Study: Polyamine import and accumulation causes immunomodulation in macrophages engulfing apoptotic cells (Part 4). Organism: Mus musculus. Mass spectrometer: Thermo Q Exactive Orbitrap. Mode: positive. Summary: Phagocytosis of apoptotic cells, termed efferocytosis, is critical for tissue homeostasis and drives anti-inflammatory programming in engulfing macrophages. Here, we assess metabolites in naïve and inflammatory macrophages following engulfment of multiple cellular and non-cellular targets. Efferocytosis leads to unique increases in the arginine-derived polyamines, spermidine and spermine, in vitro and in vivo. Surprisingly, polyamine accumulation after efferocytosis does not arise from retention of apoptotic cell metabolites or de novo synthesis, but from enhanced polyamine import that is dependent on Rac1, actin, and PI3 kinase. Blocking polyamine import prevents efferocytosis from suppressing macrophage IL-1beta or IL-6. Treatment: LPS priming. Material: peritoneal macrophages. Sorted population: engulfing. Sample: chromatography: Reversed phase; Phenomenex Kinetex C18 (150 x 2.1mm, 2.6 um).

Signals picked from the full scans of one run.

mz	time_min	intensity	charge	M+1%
85.040	2.57	3.8e6	-	-
113.071	2.59	5.1e6	-	-
83.061	2.61	2.7e7	1	5
81.045	2.61	4.2e6	-	-
83.061	2.65	4.2e7	-	-
100.063	2.70	9.1e6	-	-
81.045	2.72	7.0e6	-	-
99.056	2.72	2.3e6	1	5
84.064	2.72	1.9e6	-	-
83.061	2.75	4.3e7	1	5
140.082	2.75	7.2e6	-	-
113.071	2.75	5.7e6	-	-
99.056	2.75	3.6e6	-	-
101.071	2.75	1.5e6	-	-
76.040	2.75	1.5e6	-	-
72.069	2.76	2.0e6	-	-
83.061	2.77	4.7e7	1	5
113.071	2.78	4.0e6	-	-
83.061	2.81	4.0e7	-	-
282.278	2.81	7.3e6	1	18
72.069	2.83	1.9e6	-	-
85.040	2.84	5.3e6	-	-
99.056	2.84	2.8e6	1	0
83.061	2.84	4.3e7	1	5
81.045	2.85	8.0e6	-	-
113.071	2.85	5.9e6	-	-
140.082	2.85	7.1e6	-	-
81.045	2.87	4.1e6	-	-
83.061	2.88	3.5e7	-	-
85.040	2.88	5.1e6	-	-
72.069	2.88	2.0e6	-	-
99.056	2.92	2.7e6	-	-
84.064	2.94	1.6e6	-	-
83.061	2.96	5.7e7	1	0
100.063	2.96	1.3e7	-	-
113.071	2.96	8.8e6	-	-
85.040	2.96	7.3e6	-	-
99.056	2.96	5.4e6	1	3
76.040	2.96	2.1e6	-	-
71.061	2.96	2.1e6	-	-
140.082	2.97	8.9e6	-	-
124.087	2.97	8.3e6	-	-
85.040	2.97	6.4e6	-	-
83.061	2.98	5.6e7	1	5
81.045	2.98	1.3e7	-	-
101.071	2.99	2.1e6	-	-
85.040	3.05	7.5e6	-	-
84.064	3.05	3.1e6	1	2
81.045	3.05	1.5e7	-	-
140.082	3.05	9.5e6	-	-
113.071	3.05	8.4e6	-	-
124.087	3.06	1.1e7	-	-
72.069	3.06	2.4e6	-	-
84.064	3.06	2.1e6	1	3
83.061	3.08	8.9e7	1	5
99.056	3.08	6.2e6	-	-
72.069	3.08	3.3e6	-	-
101.071	3.08	3.0e6	1	5
71.061	3.08	2.1e6	-	-
81.045	3.10	1.4e7	-	-
100.063	3.10	1.4e7	1	4
124.087	3.10	1.1e7	-	-
85.040	3.10	8.6e6	-	-
163.097	3.10	2.0e6	-	-
81.045	3.11	1.0e7	-	-
140.082	3.11	9.5e6	-	-
99.056	3.11	6.4e6	1	4
76.040	3.11	2.5e6	1	2
85.040	3.13	5.3e6	-	-
99.056	3.13	3.6e6	-	-
72.069	3.20	1.7e6	-	-
83.061	3.23	4.6e7	1	5
81.045	3.23	1.4e7	1	5
85.040	3.23	7.8e6	-	-
72.069	3.23	2.7e6	-	-
85.040	3.24	5.1e6	-	-
101.071	3.26	2.7e6	-	-
105.043	3.27	2.8e6	-	-
81.045	3.28	8.9e6	-	-
100.064	3.28	4.9e6	-	-
105.043	3.28	2.9e6	-	-
100.063	3.30	1.3e7	-	-
72.069	3.31	3.4e6	-	-
84.064	3.31	2.7e6	-	-
71.061	3.31	1.6e6	-	-
105.043	3.31	2.7e6	1	4
100.063	3.32	1.6e7	-	-
84.064	3.32	2.4e6	-	-
85.040	3.34	7.9e6	-	-
81.045	3.36	1.4e7	1	5
85.040	3.36	7.1e6	-	-
83.061	3.38	5.2e7	-	-
81.045	3.39	1.7e7	-	-
100.063	3.39	1.6e7	-	-
85.040	3.39	9.0e6	-	-
113.071	3.39	9.0e6	-	-
99.056	3.39	7.3e6	1	3
72.069	3.39	3.4e6	-	-
71.061	3.39	1.8e6	-	-
76.040	3.40	2.4e6	-	-
83.061	3.44	5.0e7	-	-
81.045	3.47	1.6e7	-	-
85.040	3.47	9.6e6	-	-
105.043	3.47	1.7e6	-	-
83.061	3.48	5.2e7	-	-
83.061	3.51	5.6e7	1	5
101.071	3.51	2.5e6	-	-
71.061	3.51	1.8e6	-	-
81.045	3.51	1.5e7	-	-
85.040	3.51	9.3e6	-	-
76.040	3.51	2.5e6	1	2
81.045	3.53	1.2e7	-	-
72.069	3.53	2.4e6	-	-
99.056	3.54	5.8e6	-	-
83.061	3.56	4.8e7	1	5
81.045	3.58	1.3e7	-	-
72.069	3.59	3.9e6	-	-
83.061	3.60	5.6e7	1	5
85.040	3.60	7.0e6	-	-
124.087	3.60	1.3e7	-	-
76.040	3.60	2.0e6	-	-
85.040	3.61	1.0e7	-	-
99.056	3.61	8.1e6	1	0
71.061	3.61	1.8e6	-	-
83.061	3.62	3.3e7	-	-
81.045	3.62	1.3e7	1	6
100.063	3.64	1.7e7	1	4
81.045	3.65	1.7e7	1	5
72.069	3.65	3.9e6	-	-
71.061	3.65	1.8e6	-	-
140.082	3.66	9.8e6	-	-
76.040	3.66	2.1e6	-	-
179.092	3.66	3.8e6	1	8
163.097	3.66	1.9e6	-	-
84.064	3.67	2.0e6	-	-
84.064	3.68	2.6e6	-	-
99.056	3.69	6.1e6	1	5
124.087	3.70	1.3e7	1	6
85.040	3.70	9.7e6	-	-
140.082	3.70	8.7e6	-	-
83.061	3.71	6.4e7	1	5
81.045	3.71	1.9e7	-	-
113.071	3.71	1.0e7	-	-
99.056	3.71	8.4e6	1	4
71.061	3.71	2.0e6	-	-
101.071	3.72	2.4e6	-	-
85.040	3.73	7.0e6	-	-
85.040	3.74	7.0e6	-	-
81.045	3.75	6.8e6	-	-
105.043	3.78	5.6e7	1	5
226.951	3.78	2.4e7	-	-
90.977	3.78	2.1e7	-	-
223.988	3.78	1.2e7	1	2
97.076	3.78	1.1e7	1	5
153.138	3.78	1.1e7	1	8
158.964	3.78	1.1e7	-	-
294.938	3.78	6.0e6	-	-
69.046	3.78	5.6e6	-	-
362.925	3.78	4.5e6	-	-
210.977	3.78	4.0e6	-	-
430.912	3.78	3.2e6	-	-
144.113	3.78	2.4e6	-	-
216.922	3.78	1.9e6	-	-
122.096	3.78	1.9e6	-	-
278.964	3.78	1.8e6	-	-
90.506	3.78	1.8e6	-	-
118.086	3.78	1.6e6	-	-
346.951	3.78	1.6e6	-	-
88.068	3.78	1.5e6	-	-
124.087	3.78	1.5e8	1	7
101.071	3.78	7.6e7	1	4
89.069	3.78	2.2e7	1	3
247.166	3.78	1.8e7	1	11
110.072	3.78	1.5e7	1	4
89.507	3.78	6.3e6	-	-
74.097	3.78	5.3e6	-	-
238.906	3.78	5.2e6	-	-
125.082	3.78	5.1e6	-	-
138.102	3.78	5.0e6	1	8
165.113	3.78	3.4e6	1	9
123.092	3.78	3.3e6	1	11
109.076	3.78	2.9e6	-	-
130.097	3.78	2.5e6	-	-
150.127	3.78	2.5e6	-	-
374.881	3.78	2.1e6	-	-
150.102	3.78	2.0e6	-	-
125.107	3.78	1.9e6	-	-
127.087	3.78	1.9e6	-	-
166.108	3.78	1.8e6	-	-
115.087	3.78	1.6e6	-	-
86.097	3.79	1.9e6	-	-
111.020	3.79	7.9e8	1	0
131.533	3.79	4.9e8	1	1
112.018	3.79	3.1e8	1	0
132.531	3.79	1.9e8	-	-
184.985	3.79	1.5e8	1	5
139.988	3.79	1.2e8	1	3
226.011	3.79	7.1e7	1	6
111.522	3.79	6.5e7	-	-
181.014	3.79	6.2e7	1	4
